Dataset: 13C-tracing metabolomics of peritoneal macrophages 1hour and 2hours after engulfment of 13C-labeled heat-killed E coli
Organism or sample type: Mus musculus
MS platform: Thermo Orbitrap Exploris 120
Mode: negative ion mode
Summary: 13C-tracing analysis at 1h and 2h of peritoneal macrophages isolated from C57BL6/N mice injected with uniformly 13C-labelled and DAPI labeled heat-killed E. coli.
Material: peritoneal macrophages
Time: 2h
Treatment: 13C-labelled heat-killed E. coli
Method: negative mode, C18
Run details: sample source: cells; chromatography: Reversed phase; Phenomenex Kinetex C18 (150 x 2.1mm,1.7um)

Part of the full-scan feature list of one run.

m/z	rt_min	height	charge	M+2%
102.957	3.71	2.1e5	-	-
401.130	3.71	2.0e5	-	-
387.115	3.71	2.0e5	-	-
842.592	3.71	1.9e5	-	-
353.032	3.71	1.9e5	-	-
735.502	3.71	1.8e5	-	-
850.979	3.71	1.8e5	2	-
87.617	3.71	1.7e5	-	-
161.046	3.71	1.6e5	-	-
778.559	3.71	1.6e5	1	-
200.986	3.71	1.5e5	-	-
361.278	3.71	1.5e5	-	-
215.033	3.71	1.4e5	-	-
118.970	3.71	1.4e5	-	-
87.393	3.71	1.3e5	-	-
699.497	3.71	1.3e5	-	-
761.581	3.71	1.2e5	-	-
802.560	3.71	1.1e5	-	-
782.498	3.71	1.1e5	-	-
753.564	3.71	1.1e5	-	-
85.029	3.71	1.1e5	-	-
187.061	3.71	1.0e5	-	-
173.046	3.71	1.0e5	-	-
429.245	3.71	1.0e5	-	-
174.042	3.71	9.6e4	-	-
461.349	3.71	8.7e4	-	-
145.033	3.71	7.9e4	-	-
946.513	3.72	2.6e5	-	-
263.950	3.72	2.5e5	-	-
857.675	3.72	2.4e5	1	-
831.595	3.72	2.3e5	1	-
952.518	3.72	2.2e5	2	-
96.922	3.72	2.2e5	-	-
306.201	3.72	1.9e5	-	-
145.051	3.72	1.8e5	-	-
378.294	3.72	1.8e5	-	-
435.044	3.72	1.6e5	-	-
846.505	3.72	1.2e5	-	-
837.971	3.72	1.1e5	2	-
868.486	3.72	1.0e5	-	-
820.967	3.72	9.5e4	-	-
783.902	3.72	8.3e4	-	-
132.868	3.72	7.5e4	-	-
842.981	3.72	4.5e5	2	-
173.082	3.72	2.1e5	-	-
166.994	3.72	1.9e5	-	-
150.887	3.72	1.8e5	-	-
152.884	3.72	1.8e5	-	-
353.200	3.72	1.1e5	-	-
201.077	3.72	1.0e5	-	-
210.931	3.72	8.4e4	-	-
161.914	3.72	7.3e4	-	-
775.905	3.72	7.1e4	-	-
144.923	3.73	1.9e5	-	-
582.378	3.73	1.6e5	-	-
766.415	3.73	1.4e5	-	-
227.202	3.73	1.2e5	-	-
540.367	3.73	8.8e4	-	-
965.524	3.73	8.2e4	-	-
958.012	3.73	6.6e4	-	-
170.046	3.73	6.2e4	-	-
100.934	3.73	3.3e5	-	-
187.098	3.73	3.3e5	-	-
210.842	3.73	1.2e5	-	-
954.009	3.73	9.8e4	2	-
164.083	3.73	5.4e4	-	-
347.262	3.73	5.3e4	-	-
212.839	3.73	5.1e4	-	-
115.921	3.73	2.2e5	-	-
326.760	3.73	1.3e5	-	-
208.845	3.73	9.2e4	-	-
384.718	3.73	6.6e4	-	-
324.763	3.73	6.1e4	-	-
430.216	3.73	4.8e4	-	-
122.072	3.74	2.4e5	-	-
266.804	3.74	2.3e5	-	-
270.798	3.74	2.2e5	-	-
966.514	3.74	1.8e5	2	-
257.819	3.74	1.7e5	-	-
255.822	3.74	1.5e5	-	-
119.947	3.74	1.1e5	-	-
223.020	3.74	8.3e4	-	-
284.775	3.74	6.4e4	-	-
138.971	3.74	5.5e4	-	-
641.091	3.74	5.2e4	-	-
947.516	3.74	4.8e4	-	-
98.972	3.74	3.9e5	-	-
268.801	3.74	3.3e5	-	-
343.995	3.74	2.4e5	-	-
156.991	3.74	1.6e5	-	-
197.808	3.74	1.6e5	-	-
228.125	3.74	1.1e5	-	-
197.902	3.74	1.0e5	-	-
568.362	3.74	8.5e4	-	-
328.757	3.74	8.1e4	-	-
272.794	3.74	7.9e4	-	-
442.677	3.74	7.0e4	-	-
162.931	3.74	6.6e4	-	-
215.129	3.74	6.3e4	-	-
446.671	3.74	6.1e4	-	-
142.975	3.74	6.1e4	-	-
144.977	3.74	5.1e4	-	-
292.900	3.75	3.6e5	-	-
132.953	3.75	2.3e5	-	-
354.861	3.75	2.3e5	-	-
254.927	3.75	1.4e5	-	-
291.903	3.75	1.1e5	-	-
347.003	3.75	9.4e4	-	-
520.950	3.75	9.2e4	-	-
356.858	3.75	8.8e4	-	-
239.912	3.75	7.9e4	-	-
201.893	3.75	4.4e5	-	-
214.922	3.75	3.1e5	-	-
171.103	3.75	1.6e5	-	-
216.919	3.75	1.1e5	-	-
202.890	3.75	8.9e4	-	-
514.962	3.75	7.3e4	-	-
185.118	3.75	6.7e4	-	-
511.182	3.75	5.8e4	-	-
119.924	3.76	3.6e5	-	-
404.208	3.76	2.1e5	-	-
414.237	3.76	1.2e5	-	-
174.954	3.76	1.1e5	-	-
243.069	3.76	1.1e5	-	-
120.923	3.76	1.0e5	-	-
242.176	3.76	9.0e4	-	-
293.176	3.76	8.5e4	-	-
136.946	3.76	7.8e4	-	-
85.008	3.76	7.3e4	-	-
136.895	3.76	6.6e4	-	-
158.871	3.76	6.1e4	-	-
168.972	3.76	5.2e4	-	-
123.902	3.76	4.6e5	-	-
238.892	3.76	4.1e5	-	-
382.843	3.76	3.5e5	1	51
100.968	3.76	3.5e5	-	-
280.866	3.76	2.9e5	1	-
466.807	3.76	2.3e5	-	-
123.969	3.76	1.6e5	-	-
234.859	3.76	1.6e5	-	-
560.755	3.76	1.3e5	-	-
404.845	3.76	1.2e5	-	-
124.966	3.76	1.2e5	-	-
292.818	3.76	1.1e5	-	-
260.874	3.76	1.1e5	-	-
294.815	3.76	1.0e5	-	-
402.849	3.76	9.7e4	-	-
422.802	3.76	7.9e4	-	-
457.247	3.76	7.2e4	-	-
458.779	3.76	7.1e4	-	-
468.239	3.76	6.4e4	-	-
176.901	3.76	6.0e4	-	-
352.774	3.76	5.4e4	-	-
618.725	3.76	5.1e4	-	-
232.825	3.76	4.9e4	-	-
234.820	3.77	4.3e5	-	-
538.751	3.77	3.2e5	1	73
558.758	3.77	2.5e5	-	-
240.077	3.77	2.1e5	-	-
279.870	3.77	2.1e5	-	-
125.900	3.77	2.0e5	-	-
478.786	3.77	1.9e5	-	-
502.775	3.77	1.8e5	-	-
322.876	3.77	1.8e5	-	-
470.255	3.77	1.7e5	2	-
522.783	3.77	1.6e5	1	80
420.972	3.77	1.4e5	-	-
156.997	3.77	1.4e5	-	-
154.919	3.77	1.3e5	-	-
262.909	3.77	1.2e5	-	-
181.940	3.77	1.1e5	-	-
213.150	3.77	9.9e4	-	-
235.820	3.77	8.3e4	-	-
127.897	3.77	7.4e4	-	-
242.903	3.77	6.8e4	-	-
324.872	3.77	6.6e4	-	-
216.909	3.77	6.4e4	-	-
285.083	3.77	4.1e5	-	-
418.810	3.77	3.0e5	1	55
454.787	3.77	2.8e5	1	88
116.934	3.77	2.5e5	-	-
500.779	3.77	2.1e5	-	-
438.817	3.77	1.9e5	1	67
300.874	3.77	1.3e5	-	-
103.004	3.77	1.3e5	-	-
471.263	3.77	1.2e5	2	-
321.880	3.77	1.1e5	-	-
442.809	3.77	1.1e5	-	-
577.106	3.77	1.0e5	-	-
616.729	3.77	1.0e5	-	-
99.972	3.77	8.9e4	-	-
614.733	3.77	8.6e4	-	-
460.820	3.77	8.4e4	-	-
536.757	3.77	7.8e4	-	-
596.723	3.77	7.6e4	-	-
578.757	3.77	7.0e4	-	-
580.753	3.77	6.8e4	-	-
182.937	3.77	6.7e4	-	-
462.816	3.77	6.7e4	-	-
158.925	3.77	6.6e4	-	-
